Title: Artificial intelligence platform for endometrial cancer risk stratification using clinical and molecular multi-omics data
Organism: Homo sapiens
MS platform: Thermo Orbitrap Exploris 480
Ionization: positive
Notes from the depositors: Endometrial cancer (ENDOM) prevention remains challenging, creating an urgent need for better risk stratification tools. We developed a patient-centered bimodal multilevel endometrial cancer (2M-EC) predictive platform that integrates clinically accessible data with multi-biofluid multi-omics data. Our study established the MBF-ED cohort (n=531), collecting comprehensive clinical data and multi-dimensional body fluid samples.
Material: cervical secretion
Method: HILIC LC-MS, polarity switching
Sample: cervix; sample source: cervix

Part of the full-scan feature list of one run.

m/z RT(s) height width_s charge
846.194 274 6.9e5 9 -
310.133 274 6.9e5 6 -
881.304 274 6.7e5 11 -
284.064 274 5.3e5 8 -
661.418 274 4.8e5 11 -
708.651 274 4.2e5 9 -
138.055 274 3.9e5 13 -
725.659 274 3.5e5 11 -
379.234 274 3.4e5 7 -
260.053 275 2.5e6 8 1
925.080 275 9.6e5 9 -
913.823 275 8.3e5 8 -
708.450 275 7.9e5 10 -
902.565 275 7.3e5 5 2
880.553 275 6.6e5 11 1
725.860 275 6.1e5 7 -
761.281 275 5.9e5 5 -
913.572 275 5.8e5 7 2
225.123 275 4.9e5 22 -
744.072 275 4.7e5 8 -
699.244 275 4.5e5 9 -
743.269 275 4.3e5 7 -
892.563 275 3.8e5 10 -
251.106 275 3.6e5 5 -
1183.069 275 3.4e5 11 -
210.050 275 4.5e6 7 1
244.080 275 3.8e6 7 1
128.101 275 1.7e6 23 -
226.024 275 1.4e6 7 -
91.054 275 1.1e6 7 -
752.476 275 7.9e5 8 -
726.061 275 7.7e5 9 -
326.168 275 6.5e5 4 -
397.111 275 6.0e5 5 -
875.212 275 5.8e5 9 3
622.732 275 5.5e5 7 -
246.109 275 5.4e5 7 -
904.563 275 5.1e5 8 -
616.176 275 5.0e5 9 -
186.076 275 5.0e5 14 -
128.095 275 5.0e5 17 -
889.887 275 4.9e5 9 3
638.904 275 4.7e5 11 -
1139.044 275 4.7e5 15 -
924.578 275 4.2e5 9 -
600.551 275 4.0e5 7 -
882.187 275 3.6e5 5 -
615.561 275 3.5e5 6 -
144.113 275 3.5e5 25 -
310.174 275 3.3e5 5 -
190.086 275 3.2e5 6 -
149.060 276 3.6e6 6 1
244.155 276 3.0e6 6 1
946.843 276 1.0e6 6 2
924.830 276 9.8e5 7 2
743.470 276 8.7e5 8 1
734.866 276 8.0e5 9 -
903.318 276 6.7e5 7 -
607.888 276 6.2e5 3 -
935.585 276 6.0e5 5 2
286.090 276 5.7e5 15 -
694.188 276 5.5e5 9 -
683.181 276 5.1e5 11 -
79.054 276 4.9e5 6 -
1168.728 276 4.9e5 11 -
649.911 276 4.9e5 12 2
743.872 276 4.6e5 8 -
735.266 276 4.6e5 5 -
734.464 276 4.5e5 6 -
671.924 276 4.4e5 11 2
303.089 276 4.4e5 7 -
925.583 276 4.4e5 7 -
204.087 276 4.3e5 13 -
859.542 276 4.3e5 11 -
333.079 276 4.3e5 19 -
761.481 276 3.6e5 13 -
373.281 276 3.4e5 6 -
118.065 277 3.3e6 7 1
107.049 277 1.6e6 7 -
947.094 277 1.1e6 6 -
957.850 277 8.0e5 5 -
935.836 277 7.6e5 8 2
919.237 277 6.5e5 5 3
761.081 277 6.4e5 7 -
770.287 277 5.9e5 4 -
770.087 277 5.8e5 7 -
743.671 277 5.4e5 5 -
734.665 277 5.2e5 8 -
243.060 277 5.2e5 5 -
890.554 277 5.2e5 9 -
1168.395 277 4.9e5 13 -
693.938 277 4.8e5 8 2
752.677 277 4.7e5 8 -
752.075 277 4.6e5 6 -
717.456 277 4.6e5 9 -
630.070 277 4.6e5 6 -
957.597 277 4.1e5 9 -
277.176 277 3.9e5 11 -
231.145 277 3.9e5 8 -
622.565 277 3.6e5 15 3
313.212 277 3.2e5 5 -
949.590 277 3.2e5 11 -
146.060 277 3.9e6 7 -
159.092 277 2.9e6 6 1
249.061 277 2.3e6 7 -
131.049 277 1.8e6 7 1
170.060 277 1.3e6 6 -
144.081 277 1.2e6 5 -
231.091 277 9.8e5 11 -
302.064 277 8.2e5 13 -
969.106 277 6.8e5 9 -
904.898 277 6.7e5 7 3
717.055 277 5.4e5 10 -
458.348 277 4.7e5 4 -
934.581 277 4.5e5 4 -
637.240 277 4.4e5 11 -
760.880 277 4.2e5 10 -
93.070 277 4.0e5 7 -
958.351 277 3.9e5 11 -
349.053 277 3.9e5 13 -
778.489 277 3.6e5 8 -
77.039 277 3.5e5 7 -
660.918 277 3.1e5 16 -
189.123 278 4.2e6 8 -
89.035 278 1.9e6 18 -
217.130 278 1.7e6 7 -
233.087 278 7.9e5 8 -
752.276 278 7.6e5 7 -
283.129 278 7.0e5 6 -
265.035 278 6.1e5 5 -
227.086 278 4.6e5 6 -
779.092 278 4.2e5 11 -
682.931 278 3.6e5 11 2
652.082 278 3.2e5 4 -
294.145 279 1.2e6 5 -
914.324 279 8.2e5 8 -
316.127 279 7.5e5 5 -
934.247 279 5.9e5 5 -
946.592 279 5.7e5 7 -
948.589 279 4.8e5 11 3
769.886 279 4.6e5 13 -
666.758 279 4.0e5 5 -
969.608 279 3.9e5 6 -
726.260 279 3.9e5 11 -
94.065 279 3.2e5 8 -
132.081 279 6.4e5 6 -
796.500 279 5.2e5 13 -
990.868 279 5.1e5 7 2
716.201 279 4.5e5 9 2
968.856 279 4.3e5 9 2
727.208 279 4.2e5 8 -
225.085 279 4.2e5 5 -
991.620 279 3.9e5 9 -
297.155 279 3.9e5 4 -
209.092 279 3.6e5 7 -
85.028 280 8.7e5 3 -
958.100 280 8.3e5 9 -
980.114 280 6.6e5 7 2
674.095 280 4.4e5 7 -
192.066 280 4.1e5 6 -
644.745 280 4.0e5 9 -
978.275 280 3.8e5 9 3
253.109 280 3.7e5 9 -
190.127 280 3.7e5 9 -
778.892 280 3.6e5 13 -
331.165 280 3.4e5 3 -
197.176 280 3.4e5 11 -
1001.623 280 3.3e5 9 -
116.071 281 1.4e6 19 -
319.136 281 1.2e6 6 1
335.110 281 8.1e5 6 -
787.698 281 5.9e5 9 -
224.113 281 5.3e5 8 -
979.862 281 5.2e5 9 2
992.949 281 4.8e5 9 -
805.508 281 4.6e5 7 -
749.221 281 4.2e5 7 -
260.107 281 3.9e5 7 -
814.314 281 3.8e5 9 -
256.118 281 3.5e5 5 -
1024.390 281 3.3e5 12 -
328.063 281 3.2e5 7 -
152.057 281 3.8e6 7 1
72.081 281 3.0e6 10 -
215.139 281 2.8e6 10 1
201.123 281 8.1e5 7 -
247.103 281 7.8e5 7 -
173.081 281 5.5e5 6 -
368.229 281 5.3e5 7 -
760.478 281 4.4e5 8 -
715.950 281 4.2e5 13 2
1001.876 281 4.2e5 9 2
738.214 281 4.0e5 7 -
704.944 281 3.6e5 9 2
292.133 281 3.6e5 9 -
259.103 281 3.4e5 7 -
963.932 281 3.3e5 8 -
505.211 281 3.2e5 12 -
237.122 282 6.3e5 7 -
157.134 282 5.7e5 7 -
